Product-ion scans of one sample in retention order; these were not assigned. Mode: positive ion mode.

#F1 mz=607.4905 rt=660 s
142.922 79%; 164.901 83%; 173.059 70%; 226.918 52%; 263.126 46%; 265.929 55%; 282.284 50%; 336.895 63%; 373.184 47%; 448.261 38%;
520.523 45%; 525.240 55%; 580.309 46%; 599.322 49%; 604.397 81%; 604.674 43%; 605.010 47%; 605.339 100%

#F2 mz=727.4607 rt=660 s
123.090 68%; 147.107 68%; 226.929 75%; 285.213 87%; 287.148 92%; 369.204 92%; 388.109 71%; 522.179 70%; 533.284 79%; 592.739 84%;
656.599 74%; 658.330 100%; 672.363 75%; 707.889 76%; 708.092 78%; 711.427 74%; 713.376 92%; 723.400 71%

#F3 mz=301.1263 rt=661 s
184.867 100%; 208.939 59%; 252.840 60%; 255.152 73%; 283.143 84%; 298.144 68%; 299.142 60%; 299.190 71%; 299.307 65%

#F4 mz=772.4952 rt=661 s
226.925 31%; 362.880 14%; 430.862 18%; 498.842 21%; 547.785 14%; 634.790 30%; 636.348 41%; 637.352 13%; 642.337 14%; 699.873 16%;
701.646 14%; 756.473 14%; 769.436 18%; 769.749 24%; 770.090 69%; 770.425 100%; 770.494 14%; 770.763 50%

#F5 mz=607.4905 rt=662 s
151.115 32%; 164.923 100%; 173.080 42%; 184.892 33%; 226.956 35%; 282.310 75%; 336.940 42%; 437.238 43%; 472.332 36%; 525.326 35%;
565.654 34%; 569.463 56%; 572.357 35%; 586.462 39%; 605.091 63%; 605.399 34%; 605.437 99%; 605.544 34%

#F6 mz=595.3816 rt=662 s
111.120 27%; 113.065 24%; 158.091 25%; 184.892 27%; 186.126 32%; 243.125 45%; 263.101 27%; 268.308 30%; 271.250 25%; 282.325 26%;
320.866 31%; 352.257 27%; 362.926 64%; 416.242 29%; 516.518 28%; 525.297 100%; 592.474 25%; 593.472 40%

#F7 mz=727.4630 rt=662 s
161.017 43%; 175.139 48%; 238.111 44%; 244.128 51%; 285.249 100%; 291.705 47%; 373.925 43%; 454.807 52%; 592.825 61%; 640.445 43%;
657.407 51%; 685.440 44%; 707.745 55%; 707.977 69%; 708.222 44%; 711.156 45%; 712.231 48%; 712.880 45%

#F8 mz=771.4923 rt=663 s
194.148 39%; 219.177 48%; 226.987 91%; 288.230 45%; 362.997 78%; 424.842 40%; 498.983 100%; 525.461 43%; 525.909 40%; 636.525 99%;
699.378 47%; 707.846 44%; 725.837 41%; 755.371 65%; 756.128 40%; 768.671 41%; 769.612 63%; 769.949 63%

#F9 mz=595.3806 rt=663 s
110.085 55%; 173.111 60%; 184.926 56%; 185.139 55%; 205.081 56%; 325.187 55%; 362.986 62%; 388.906 79%; 391.012 57%; 512.327 56%;
525.373 100%; 526.374 69%; 593.444 90%; 593.487 72%; 593.553 61%; 593.597 65%; 593.660 54%; 595.385 63%

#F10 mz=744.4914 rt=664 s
225.271 48%; 292.231 49%; 401.672 47%; 424.346 50%; 452.367 51%; 469.353 50%; 469.998 49%; 563.548 78%; 687.924 50%; 708.079 49%;
719.592 46%; 721.929 89%; 722.008 50%; 727.715 46%; 736.765 48%; 740.943 76%; 742.217 50%; 742.599 100%

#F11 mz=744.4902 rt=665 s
222.195 39%; 266.035 63%; 302.284 41%; 469.418 53%; 474.942 44%; 707.919 100%; 708.182 46%; 709.175 52%; 725.930 50%; 729.676 48%;
732.400 47%; 733.292 44%; 741.803 52%; 742.302 71%; 742.490 56%; 742.550 46%; 742.697 43%; 742.760 45%

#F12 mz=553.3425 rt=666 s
262.297 3%; 497.359 100%; 498.356 30%; 499.361 4%; 550.711 8%; 550.952 3%; 551.440 54%; 551.532 5%; 551.715 7%

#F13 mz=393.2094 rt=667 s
155.133 46%; 157.122 35%; 158.991 41%; 163.175 42%; 169.147 35%; 207.152 36%; 226.990 100%; 240.939 37%; 262.148 37%; 313.202 38%;
319.368 42%; 322.307 57%; 353.230 49%; 362.243 42%; 362.280 43%; 390.327 39%; 391.254 51%; 391.279 48%

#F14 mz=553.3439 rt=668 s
142.079 7%; 155.093 6%; 225.225 10%; 253.095 6%; 254.322 9%; 295.252 6%; 439.475 6%; 441.359 6%; 470.277 6%; 470.428 7%;
497.352 43%; 498.359 9%; 535.637 6%; 538.400 6%; 550.709 21%; 551.440 100%; 551.509 13%; 551.721 11%

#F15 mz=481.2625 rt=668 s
141.113 30%; 167.060 35%; 273.997 34%; 304.159 35%; 339.734 31%; 342.255 33%; 343.837 40%; 344.284 31%; 412.238 31%; 424.450 34%;
441.367 95%; 442.376 43%; 443.372 37%; 465.476 38%; 479.280 40%; 479.320 30%; 479.359 31%; 479.483 100%

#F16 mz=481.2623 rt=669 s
169.098 20%; 193.153 16%; 199.170 20%; 217.136 17%; 227.056 17%; 252.315 18%; 309.059 20%; 343.255 18%; 401.655 20%; 411.041 18%;
421.499 17%; 437.414 20%; 437.972 20%; 441.487 100%; 442.490 29%; 447.501 23%; 479.462 22%; 479.550 18%

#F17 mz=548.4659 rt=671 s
171.034 63%; 173.155 58%; 184.213 50%; 199.184 53%; 252.990 54%; 377.359 52%; 377.394 58%; 479.455 50%; 480.375 58%; 481.470 100%;
482.466 76%; 511.550 58%; 529.589 50%; 531.609 58%; 539.619 54%; 545.624 62%; 546.624 64%; 546.676 78%

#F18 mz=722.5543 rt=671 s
448.097 40%; 628.174 40%; 682.257 40%; 682.995 47%; 686.245 41%; 686.730 65%; 698.439 43%; 703.689 41%; 705.772 55%; 707.768 56%;
708.007 81%; 713.359 47%; 716.670 44%; 719.123 42%; 719.273 83%; 719.794 47%; 720.127 100%; 720.802 42%

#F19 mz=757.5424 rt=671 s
78.980 32%; 111.090 35%; 208.227 35%; 268.286 36%; 324.818 33%; 355.061 32%; 356.394 39%; 363.092 39%; 423.468 35%; 646.218 39%;
693.167 32%; 707.773 36%; 742.853 32%; 744.554 38%; 754.892 43%; 755.781 100%; 755.825 81%; 755.925 40%

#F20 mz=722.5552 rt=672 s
243.282 18%; 259.291 17%; 464.152 18%; 495.781 19%; 536.571 18%; 671.721 19%; 674.955 17%; 686.261 18%; 697.271 19%; 708.018 30%;
708.062 23%; 708.688 22%; 712.965 20%; 713.170 22%; 719.117 100%; 719.526 26%; 720.122 69%; 720.785 18%

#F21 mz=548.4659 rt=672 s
107.131 29%; 112.101 30%; 121.119 33%; 186.171 27%; 210.199 29%; 232.220 30%; 375.393 27%; 384.445 32%; 481.467 100%; 482.480 67%;
483.534 28%; 503.455 27%; 532.703 35%; 545.479 32%; 545.632 45%; 546.624 42%; 546.688 28%; 546.820 35%

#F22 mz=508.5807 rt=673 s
142.121 65%; 177.202 46%; 180.179 54%; 257.209 54%; 317.253 65%; 318.140 44%; 341.189 63%; 374.387 46%; 381.356 48%; 387.277 52%;
416.463 51%; 421.401 44%; 435.410 46%; 441.480 100%; 443.074 54%; 469.529 76%; 505.609 52%; 506.776 79%

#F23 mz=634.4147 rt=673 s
159.031 48%; 177.191 29%; 227.051 100%; 344.365 28%; 361.324 32%; 363.083 64%; 402.774 32%; 431.096 82%; 551.543 36%; 569.556 52%;
618.795 29%; 631.614 32%; 631.778 29%; 632.395 37%; 632.700 55%; 632.753 38%; 632.810 36%; 634.415 30%

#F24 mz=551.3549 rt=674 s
137.125 37%; 179.144 43%; 179.184 47%; 217.221 37%; 412.702 38%; 465.346 45%; 469.090 39%; 481.468 80%; 482.468 100%; 496.800 48%;
503.460 55%; 508.507 41%; 515.706 42%; 532.705 78%; 535.742 37%; 541.063 48%; 548.849 56%; 549.663 46%

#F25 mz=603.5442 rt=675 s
108.129 63%; 164.991 52%; 227.049 82%; 266.071 61%; 334.393 37%; 359.420 39%; 363.088 45%; 397.416 42%; 402.107 53%; 470.128 72%;
503.543 100%; 532.578 36%; 535.071 44%; 562.929 42%; 568.620 37%; 601.605 38%; 601.704 39%; 601.899 40%

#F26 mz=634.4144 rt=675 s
118.148 32%; 159.029 78%; 227.053 75%; 261.168 35%; 352.068 35%; 363.080 85%; 366.394 32%; 379.390 37%; 431.100 100%; 487.238 37%;
499.119 71%; 510.679 33%; 569.573 40%; 619.193 41%; 631.540 43%; 632.673 35%; 632.742 39%; 632.815 50%

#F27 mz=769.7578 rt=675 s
133.143 47%; 227.050 100%; 295.062 63%; 363.081 60%; 431.101 69%; 456.522 59%; 483.510 50%; 567.134 61%; 578.968 52%; 635.149 84%;
635.685 55%; 713.367 62%; 733.807 50%; 742.622 81%; 746.827 49%; 766.864 56%; 767.882 52%; 769.748 67%

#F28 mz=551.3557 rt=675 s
127.096 37%; 144.002 32%; 155.128 52%; 244.063 30%; 271.265 35%; 437.433 31%; 448.354 29%; 477.484 30%; 481.466 100%; 482.481 64%;
492.766 30%; 506.692 33%; 506.759 29%; 514.027 35%; 548.599 30%; 548.809 29%; 549.586 52%; 549.659 31%

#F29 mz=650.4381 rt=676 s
156.201 18%; 184.968 19%; 203.992 18%; 227.050 24%; 272.063 24%; 281.972 24%; 330.357 21%; 331.357 22%; 364.396 20%; 379.347 19%;
394.364 21%; 407.130 19%; 418.382 18%; 588.978 23%; 634.694 22%; 635.472 26%; 638.703 25%; 648.706 100%

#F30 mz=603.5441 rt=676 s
130.040 48%; 159.036 50%; 211.012 51%; 227.047 48%; 363.088 45%; 364.100 48%; 364.735 53%; 375.261 52%; 402.119 47%; 437.417 49%;
520.815 48%; 583.667 47%; 584.379 47%; 599.080 49%; 600.577 45%; 600.748 46%; 601.638 100%; 601.696 69%

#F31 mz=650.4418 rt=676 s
146.052 33%; 159.042 32%; 176.031 40%; 244.125 31%; 335.702 30%; 362.355 31%; 389.040 33%; 396.390 74%; 424.397 43%; 453.495 38%;
467.519 47%; 563.586 33%; 571.615 38%; 586.725 32%; 635.180 35%; 647.712 37%; 647.805 56%; 648.708 100%

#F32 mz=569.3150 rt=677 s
122.149 21%; 159.029 38%; 177.187 32%; 227.050 100%; 232.194 21%; 234.176 20%; 266.076 21%; 363.088 35%; 377.446 21%; 413.331 23%;
437.438 21%; 522.782 39%; 523.790 31%; 534.579 21%; 566.525 26%; 566.635 20%; 566.862 20%; 567.578 37%

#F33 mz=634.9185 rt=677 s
133.150 31%; 159.032 42%; 173.166 30%; 210.183 34%; 227.049 100%; 271.200 30%; 336.399 46%; 337.416 30%; 363.083 32%; 373.897 30%;
379.455 48%; 431.101 80%; 446.502 35%; 499.111 45%; 569.561 39%; 602.100 36%; 631.623 31%; 632.796 45%

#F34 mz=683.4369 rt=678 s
215.248 28%; 244.279 33%; 272.299 29%; 288.315 31%; 314.329 29%; 321.342 32%; 335.348 32%; 355.227 37%; 373.420 31%; 532.572 35%;
550.729 49%; 593.673 31%; 606.700 43%; 613.615 75%; 648.535 29%; 671.489 44%; 680.758 100%; 681.756 49%

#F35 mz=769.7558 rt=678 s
159.032 24%; 227.054 100%; 228.071 28%; 431.123 36%; 490.533 34%; 494.790 32%; 499.133 42%; 510.560 25%; 585.655 26%; 634.696 55%;
634.789 42%; 660.227 24%; 709.152 28%; 733.068 29%; 745.566 26%; 746.502 40%; 766.486 25%; 766.866 26%

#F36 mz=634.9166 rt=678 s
142.147 30%; 192.117 22%; 197.211 23%; 227.053 100%; 279.810 34%; 323.100 24%; 363.091 31%; 431.106 41%; 446.495 23%; 464.552 33%;
499.128 22%; 551.563 25%; 564.742 27%; 566.708 22%; 569.579 29%; 601.171 24%; 632.685 25%; 632.830 41%

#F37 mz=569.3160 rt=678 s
159.038 28%; 163.020 21%; 179.200 25%; 227.056 100%; 229.058 18%; 266.082 36%; 295.071 23%; 363.096 33%; 431.112 21%; 437.435 20%;
484.410 18%; 494.814 19%; 504.703 18%; 511.800 23%; 522.795 51%; 565.864 27%; 566.757 26%; 567.559 19%

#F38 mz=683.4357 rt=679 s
201.225 37%; 237.273 37%; 271.297 41%; 275.246 63%; 330.712 38%; 419.420 58%; 550.737 73%; 596.420 39%; 597.621 44%; 605.700 44%;
614.218 36%; 641.738 37%; 642.243 42%; 660.748 39%; 672.007 51%; 679.804 44%; 680.778 58%; 681.775 100%

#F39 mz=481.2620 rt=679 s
133.146 21%; 179.076 31%; 213.172 19%; 217.202 21%; 219.993 19%; 262.978 19%; 306.320 26%; 317.308 22%; 331.317 22%; 357.314 19%;
407.397 21%; 435.419 21%; 439.689 26%; 441.506 100%; 463.472 23%; 478.411 21%; 478.471 33%; 479.494 36%

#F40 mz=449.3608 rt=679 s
227.056 97%; 311.277 67%; 313.278 58%; 321.242 64%; 339.990 62%; 351.319 45%; 365.294 56%; 403.449 49%; 446.496 73%; 446.534 47%;
447.005 64%; 447.490 100%; 447.549 56%

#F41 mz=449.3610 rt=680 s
149.095 52%; 155.153 67%; 159.201 71%; 160.924 66%; 188.158 51%; 227.059 77%; 244.057 79%; 293.319 54%; 333.863 58%; 353.973 52%;
382.391 55%; 390.279 54%; 396.454 49%; 400.436 59%; 401.433 51%; 419.455 48%; 447.449 92%; 447.498 100%

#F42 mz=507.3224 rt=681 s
134.079 32%; 171.147 29%; 189.180 29%; 266.096 31%; 270.272 33%; 275.289 29%; 321.018 29%; 381.385 34%; 404.438 31%; 404.754 29%;
417.444 29%; 425.343 33%; 437.441 89%; 441.510 55%; 466.721 33%; 504.753 100%; 505.509 54%; 505.797 35%

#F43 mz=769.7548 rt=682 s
227.060 100%; 228.065 53%; 403.790 41%; 499.140 66%; 580.917 38%; 634.712 60%; 635.175 86%; 636.704 68%; 698.794 48%; 703.202 63%;
722.827 41%; 723.084 39%; 729.802 41%; 742.255 70%; 750.618 39%; 766.879 46%; 766.915 52%; 767.912 58%

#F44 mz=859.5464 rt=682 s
117.143 47%; 227.053 35%; 363.099 47%; 438.708 100%; 439.719 43%; 441.501 68%; 443.009 39%; 494.797 36%; 495.807 53%; 496.803 42%;
512.090 38%; 584.680 35%; 631.774 39%; 766.868 35%; 838.626 36%; 839.311 51%; 848.974 42%; 857.978 45%

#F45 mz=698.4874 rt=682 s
143.006 24%; 227.059 21%; 281.982 18%; 344.059 21%; 363.103 26%; 431.135 29%; 469.499 24%; 531.139 19%; 562.737 18%; 567.156 24%;
660.264 19%; 660.755 19%; 664.583 23%; 684.186 21%; 694.754 23%; 695.772 40%; 696.531 36%; 696.791 100%

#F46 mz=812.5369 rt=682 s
164.999 55%; 217.209 51%; 233.020 59%; 631.814 40%; 648.726 49%; 665.752 47%; 674.205 51%; 759.364 42%; 769.384 51%; 786.256 45%;
789.909 78%; 790.239 62%; 790.570 59%; 790.911 43%; 809.836 55%; 809.943 100%; 810.269 44%; 810.943 75%

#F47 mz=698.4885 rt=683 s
159.040 25%; 227.061 73%; 267.299 25%; 285.311 22%; 371.413 24%; 389.462 23%; 431.122 44%; 469.505 98%; 499.150 34%; 562.619 24%;
567.159 35%; 634.725 29%; 661.000 34%; 661.256 31%; 669.410 23%; 679.726 26%; 683.789 31%; 696.797 100%

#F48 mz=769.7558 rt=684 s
227.060 100%; 259.279 30%; 321.696 32%; 363.095 64%; 398.673 29%; 413.469 31%; 431.113 48%; 610.219 39%; 634.715 35%; 635.176 30%;
661.010 39%; 664.758 33%; 698.822 32%; 699.818 36%; 722.612 29%; 754.486 33%; 766.537 35%; 767.885 34%

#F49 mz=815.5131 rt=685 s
201.147 45%; 224.234 47%; 291.324 71%; 494.799 57%; 504.811 52%; 549.605 56%; 651.750 56%; 680.742 46%; 745.899 82%; 769.865 47%;
790.224 100%; 790.879 78%; 796.392 48%; 798.877 63%; 811.842 46%; 812.921 53%; 813.170 50%; 813.856 55%

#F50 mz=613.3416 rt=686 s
176.054 57%; 183.233 53%; 189.182 55%; 253.279 54%; 295.338 60%; 345.190 57%; 401.165 53%; 470.419 48%; 515.707 50%; 543.592 52%;
547.712 59%; 565.658 71%; 582.619 64%; 594.686 70%; 595.682 49%; 609.948 77%; 610.349 72%; 611.701 100%

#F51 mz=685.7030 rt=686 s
209.883 6%; 281.953 6%; 286.982 6%; 291.845 6%; 438.467 7%; 461.987 6%; 495.260 6%; 504.549 7%; 634.726 7%; 638.271 7%;
649.663 8%; 651.714 8%; 660.372 7%; 670.119 9%; 682.485 7%; 682.724 9%; 683.728 100%; 683.818 8%

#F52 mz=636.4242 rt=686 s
109.148 15%; 159.035 39%; 227.052 100%; 316.012 15%; 363.087 28%; 397.379 15%; 431.098 37%; 432.095 23%; 499.119 17%; 513.485 15%;
553.559 17%; 569.566 63%; 570.587 15%; 622.715 19%; 633.696 20%; 634.099 15%; 634.683 42%; 634.846 19%

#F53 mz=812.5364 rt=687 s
191.179 54%; 266.075 66%; 329.349 51%; 353.729 62%; 441.465 54%; 472.188 58%; 507.311 52%; 530.088 50%; 745.892 71%; 790.253 52%;
809.224 84%; 809.790 54%; 809.889 81%; 810.099 51%; 810.246 100%; 810.638 50%; 810.856 62%; 810.936 71%

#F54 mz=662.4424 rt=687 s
172.188 27%; 179.204 28%; 266.308 30%; 277.296 27%; 282.310 27%; 399.455 27%; 431.097 30%; 436.401 44%; 438.416 46%; 594.768 46%;
645.660 34%; 649.444 29%; 649.724 26%; 660.216 70%; 660.471 100%; 660.720 82%; 660.792 42%; 660.848 27%

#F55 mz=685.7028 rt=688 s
117.146 10%; 244.972 9%; 257.219 9%; 271.195 10%; 273.308 10%; 322.342 10%; 379.743 9%; 605.678 11%; 614.603 10%; 618.680 14%;
619.684 15%; 623.689 10%; 650.211 9%; 671.245 12%; 682.721 11%; 682.857 11%; 683.331 11%; 683.729 100%

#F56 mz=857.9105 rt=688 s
225.252 51%; 227.050 75%; 301.296 46%; 311.048 47%; 413.436 72%; 494.785 79%; 531.977 46%; 650.710 50%; 704.447 48%; 717.963 47%;
722.782 82%; 723.807 100%; 725.809 83%; 821.658 51%; 828.892 58%; 834.276 49%; 854.782 56%; 855.126 50%

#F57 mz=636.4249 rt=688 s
159.033 90%; 183.043 36%; 227.048 84%; 291.981 42%; 363.084 61%; 363.352 46%; 397.399 40%; 402.775 45%; 423.482 36%; 431.099 75%;
553.560 37%; 569.549 83%; 569.617 38%; 582.098 38%; 622.712 45%; 633.765 65%; 634.679 100%; 634.744 81%

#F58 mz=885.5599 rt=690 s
145.153 46%; 217.201 46%; 227.051 77%; 431.127 47%; 538.414 45%; 591.519 62%; 608.530 55%; 609.525 95%; 610.543 60%; 650.699 65%;
678.740 55%; 681.738 53%; 699.493 51%; 718.776 47%; 737.815 50%; 823.649 56%; 825.886 100%; 845.612 48%

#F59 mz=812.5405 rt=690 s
101.123 42%; 227.048 70%; 245.211 50%; 441.475 36%; 523.837 45%; 533.570 39%; 626.764 45%; 637.691 45%; 763.428 38%; 780.865 36%;
809.218 96%; 809.572 100%; 809.885 87%; 809.991 39%; 810.223 39%; 810.397 38%; 810.798 83%; 810.911 48%

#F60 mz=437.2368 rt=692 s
149.096 45%; 151.093 45%; 152.145 35%; 166.159 45%; 184.964 34%; 231.081 39%; 293.004 34%; 301.306 42%; 313.686 35%; 316.318 46%;
329.311 40%; 345.342 34%; 369.347 34%; 398.704 40%; 434.474 100%; 435.351 39%; 435.469 62%; 435.534 35%

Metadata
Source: Cyanobacteria
Mass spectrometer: maXis
Preparation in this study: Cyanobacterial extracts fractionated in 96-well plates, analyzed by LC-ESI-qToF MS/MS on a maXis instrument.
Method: LC-ESI-qToF MS/MS, maXis
Data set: Cyanobacteria
